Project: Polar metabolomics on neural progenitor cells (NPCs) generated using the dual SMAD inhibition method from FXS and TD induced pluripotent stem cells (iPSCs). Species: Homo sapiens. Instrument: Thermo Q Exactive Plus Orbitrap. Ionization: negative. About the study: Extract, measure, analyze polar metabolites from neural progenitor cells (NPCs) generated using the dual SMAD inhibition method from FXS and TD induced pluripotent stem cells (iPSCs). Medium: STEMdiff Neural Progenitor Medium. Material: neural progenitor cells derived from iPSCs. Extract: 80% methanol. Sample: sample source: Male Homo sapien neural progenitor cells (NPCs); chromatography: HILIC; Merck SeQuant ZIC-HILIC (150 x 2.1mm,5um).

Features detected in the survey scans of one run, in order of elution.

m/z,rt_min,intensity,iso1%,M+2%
118.003,7.35,5.1e5,-,-
227.105,7.35,5.0e5,-,-
147.055,7.35,4.6e5,-,-
172.070,7.35,4.5e5,-,-
220.084,7.35,4.4e5,-,-
251.105,7.35,4.3e5,-,-
269.116,7.35,4.3e5,-,-
199.804,7.35,4.2e5,-,-
144.019,7.35,4.1e5,-,-
197.083,7.35,4.1e5,-,-
164.057,7.35,3.8e5,-,-
192.077,7.35,3.8e5,-,-
134.046,7.35,3.2e5,-,-
119.043,7.35,3.2e5,-,-
170.071,7.35,3.1e5,-,-
259.095,7.35,3.1e5,-,-
258.100,7.35,3.1e5,-,-
169.833,7.35,3.1e5,-,-
189.003,7.35,3.1e5,-,-
108.044,7.35,2.9e5,-,-
215.057,7.35,2.6e5,-,-
242.068,7.35,2.6e5,-,-
163.069,7.35,2.6e5,-,-
186.043,7.35,2.6e5,-,-
234.099,7.35,2.6e5,-,-
281.116,7.35,2.5e5,-,-
256.084,7.35,2.5e5,-,-
186.067,7.35,2.5e5,-,-
238.085,7.35,2.5e5,-,-
231.088,7.35,2.4e5,-,-
285.111,7.35,2.3e5,-,-
175.025,7.35,2.1e5,-,-
163.050,7.35,2.1e5,-,-
96.019,7.35,2.1e5,-,-
154.025,7.35,2.0e5,-,-
235.074,7.35,2.0e5,-,-
85.039,7.35,2.0e5,-,-
80.024,7.35,2.0e5,-,-
233.068,7.35,1.9e5,-,-
170.832,7.35,1.8e5,-,-
276.100,7.35,1.8e5,-,-
188.046,7.35,1.7e5,-,-
261.111,7.35,1.7e5,-,-
271.132,7.35,1.6e5,-,-
228.052,7.35,1.6e5,-,-
248.115,7.35,1.5e5,-,-
216.036,7.35,1.5e5,-,-
247.095,7.35,1.5e5,-,-
244.095,7.35,1.5e5,-,-
243.089,7.35,1.4e5,-,-
260.079,7.36,1.7e5,-,-
223.083,7.36,1.6e5,-,-
254.882,7.38,4.0e5,-,-
167.836,7.38,3.3e5,-,-
144.001,7.38,2.1e5,-,-
226.984,7.38,2.0e5,-,-
188.065,7.38,1.9e5,-,-
301.106,7.38,1.4e5,-,-
360.961,7.38,1.3e5,-,-
292.096,7.38,1.3e5,-,-
232.120,7.38,1.3e5,-,-
303.002,7.38,3.6e5,-,-
252.884,7.38,2.9e5,-,-
304.999,7.38,1.3e5,-,-
136.032,7.40,1.1e6,-,-
262.996,7.40,4.8e5,-,-
206.030,7.40,4.4e5,-,-
305.045,7.40,3.1e5,-,-
174.012,7.40,2.9e5,-,-
134.864,7.40,2.7e5,-,-
371.137,7.40,2.4e5,-,-
226.987,7.40,1.7e5,-,-
227.008,7.40,1.7e5,-,-
362.958,7.40,1.3e5,-,-
325.095,7.40,5.9e5,14,-
260.998,7.40,4.1e5,-,-
324.098,7.40,1.6e5,-,-
163.024,7.42,4.5e5,-,-
211.931,7.42,3.1e5,-,-
293.055,7.42,2.6e5,-,-
93.044,7.42,1.8e5,-,-
230.997,7.42,1.8e5,-,-
227.015,7.42,1.7e5,-,-
307.067,7.42,1.7e5,-,-
245.007,7.42,1.4e5,-,-
316.981,7.43,6.3e5,-,-
238.007,7.43,4.0e5,-,-
362.027,7.43,3.5e5,-,-
269.014,7.43,2.7e5,-,-
289.070,7.43,2.4e5,-,-
294.993,7.43,1.8e5,-,-
315.985,7.43,1.6e5,-,-
295.051,7.43,1.3e5,-,-
288.909,7.45,9.5e5,-,-
136.876,7.45,7.4e5,-,-
209.934,7.45,7.3e5,-,-
138.874,7.45,7.3e5,-,-
164.839,7.45,4.0e5,-,-
287.912,7.45,3.8e5,-,-
156.041,7.45,3.5e5,-,-
172.028,7.45,3.2e5,-,-
140.871,7.45,2.8e5,-,-
154.880,7.45,2.3e5,-,-
195.044,7.45,2.1e5,-,-
429.069,7.45,1.5e5,-,-
372.141,7.45,1.4e5,-,-
343.004,7.45,1.3e5,-,-
371.009,7.45,4.8e5,16,-
267.035,7.45,4.0e5,-,-
252.055,7.45,3.5e5,-,-
270.798,7.45,2.9e5,-,-
370.012,7.45,2.5e5,-,-
441.000,7.45,2.4e5,22,-
475.111,7.45,2.2e5,-,-
340.963,7.45,1.4e5,-,-
249.024,7.45,1.4e5,-,-
338.966,7.45,1.4e5,-,-
207.068,7.47,8.9e5,-,-
150.886,7.47,5.3e5,-,-
152.883,7.47,5.2e5,-,-
389.019,7.47,3.8e5,15,-
268.801,7.47,3.8e5,-,-
234.921,7.47,2.5e5,-,-
212.928,7.47,2.2e5,-,-
206.071,7.47,2.0e5,-,-
390.886,7.47,1.9e5,-,-
388.023,7.47,1.9e5,-,-
289.909,7.47,1.8e5,-,-
448.986,7.47,1.7e5,-,-
418.112,7.47,1.6e5,-,-
348.087,7.47,1.4e5,-,-
227.069,7.48,3.3e5,-,-
406.902,7.48,2.4e5,24,-
229.049,7.48,2.3e5,-,-
280.096,7.48,1.6e5,-,-
254.116,7.48,1.5e5,-,-
296.091,7.48,1.3e5,-,-
174.946,7.50,4.5e5,-,-
190.892,7.50,3.9e5,-,-
192.889,7.50,3.1e5,-,-
266.804,7.50,2.5e5,-,-
210.842,7.50,2.5e5,-,-
145.061,7.50,2.1e5,-,-
229.073,7.50,2.1e5,-,-
311.042,7.50,1.8e5,-,-
434.893,7.50,1.6e5,-,-
414.876,7.50,1.4e5,-,-
297.153,7.50,1.3e5,-,-
262.094,7.50,1.3e5,-,-
293.032,7.50,1.2e5,-,-
315.905,7.50,2.2e5,-,-
320.092,7.52,9.3e5,15,-
78.958,7.52,8.5e5,-,-
80.964,7.52,6.8e5,-,-
169.097,7.52,4.1e5,-,-
379.909,7.52,1.7e5,-,-
134.942,7.52,1.5e5,-,-
278.929,7.52,1.5e5,-,-
227.007,7.52,1.2e5,-,-
440.873,7.52,2.7e5,35,28
396.865,7.52,2.2e5,-,-
311.912,7.54,7.8e5,-,-
239.069,7.54,2.3e5,-,-
220.101,7.54,1.7e5,-,-
236.078,7.54,1.5e5,-,-
199.170,7.54,1.4e5,-,-
273.121,7.54,1.4e5,-,-
297.111,7.54,1.4e5,-,-
277.931,7.55,2.2e5,-,-
370.869,7.55,1.5e5,-,-
336.899,7.57,9.9e5,22,18
329.923,7.57,7.7e5,-,-
246.057,7.57,7.2e5,17,-
257.925,7.57,5.0e5,-,-
259.921,7.57,4.1e5,-,-
380.906,7.57,3.4e5,24,-
335.902,7.57,2.8e5,-,-
147.055,7.57,2.4e5,-,-
302.928,7.57,2.4e5,18,-
239.115,7.57,2.2e5,-,-
278.938,7.57,2.1e5,-,-
137.054,7.57,2.1e5,-,-
153.066,7.57,2.0e5,-,-
284.126,7.57,1.7e5,-,-
254.939,7.57,6.0e5,-,-
234.931,7.57,5.3e5,-,-
242.961,7.57,2.0e5,-,-
356.916,7.57,2.0e5,-,-
275.935,7.59,3.9e5,-,-
253.942,7.59,3.2e5,-,-
343.051,7.59,2.6e5,-,-
260.918,7.59,2.3e5,-,-
233.934,7.59,1.4e5,-,-
298.106,7.60,1.3e5,-,-
245.125,7.62,6.4e5,15,-
248.054,7.62,3.4e5,-,-
266.081,7.62,2.6e5,-,-
268.096,7.62,2.3e5,-,-
160.070,7.62,1.9e5,-,-
121.059,7.62,1.8e5,-,-
